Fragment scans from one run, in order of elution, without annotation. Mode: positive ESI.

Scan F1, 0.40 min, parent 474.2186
86.097 32%
127.038 2%
130.050 5%
132.102 100%
133.061 5%
133.105 8%
134.045 2%
136.061 16%
145.049 2%
268.103 8%
332.135 4%

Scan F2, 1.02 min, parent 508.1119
127.037 4%
143.015 4%
145.045 2%
159.024 4%
171.010 100%
172.014 12%
173.000 3%
223.108 3%
260.057 15%
287.073 6%

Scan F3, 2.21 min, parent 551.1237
135.043 7%
145.027 4%
163.038 100%
164.041 10%
181.052 2%
195.086 5%
237.008 3%
249.026 3%
255.020 4%
273.029 6%
369.046 3%
374.076 3%
393.051 4%
405.071 5%
411.059 12%
429.072 13%
430.077 2%
447.081 3%

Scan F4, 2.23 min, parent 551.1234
135.042 4%
145.025 5%
163.039 100%
164.041 7%
195.088 3%
231.016 5%
255.018 3%
267.039 2%
273.026 4%
323.044 3%
369.049 2%
374.079 6%
387.058 2%
393.049 10%
405.071 4%
411.058 16%
412.055 2%
429.070 13%

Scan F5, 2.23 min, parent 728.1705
163.039 52%
164.041 4%
215.053 2%
355.103 12%
356.106 2%
359.074 2%
374.076 4%
377.085 100%
378.088 13%

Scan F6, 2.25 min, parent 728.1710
163.039 45%
164.042 4%
215.053 3%
355.102 10%
356.107 2%
374.077 3%
377.084 100%
378.088 12%

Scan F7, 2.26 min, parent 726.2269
163.038 94%
164.042 8%
355.102 26%
356.105 3%
359.075 3%
374.075 8%
377.084 100%
378.087 6%
411.058 3%
429.069 2%
585.114 4%

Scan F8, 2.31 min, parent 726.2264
163.039 68%
164.043 7%
355.102 19%
356.109 4%
374.076 4%
377.085 100%
378.091 3%
585.114 2%

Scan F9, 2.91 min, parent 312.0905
118.038 5%
133.064 100%
134.068 9%
161.059 77%
162.064 13%
191.070 47%

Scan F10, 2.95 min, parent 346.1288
91.055 5%
131.085 100%
132.088 9%
149.095 55%
195.082 4%
219.083 5%
227.071 6%
237.087 4%
254.123 4%
265.081 3%
300.126 12%
301.121 3%

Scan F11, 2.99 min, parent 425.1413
86.095 5%
425.141 100%

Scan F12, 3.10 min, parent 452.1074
127.038 36%
149.021 31%
164.984 9%
182.996 10%
185.041 17%
201.007 12%
267.083 16%
269.062 8%
311.074 25%
327.038 5%
329.084 100%
330.089 8%
345.049 4%
351.041 7%
353.085 13%
393.115 29%
395.094 38%
396.100 4%

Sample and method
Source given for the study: food metagenome
Instrument: maXis
Method: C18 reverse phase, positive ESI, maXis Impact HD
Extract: ethanol-water
Material: food
Data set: GFOP - Food - Plate1-26;28
Repository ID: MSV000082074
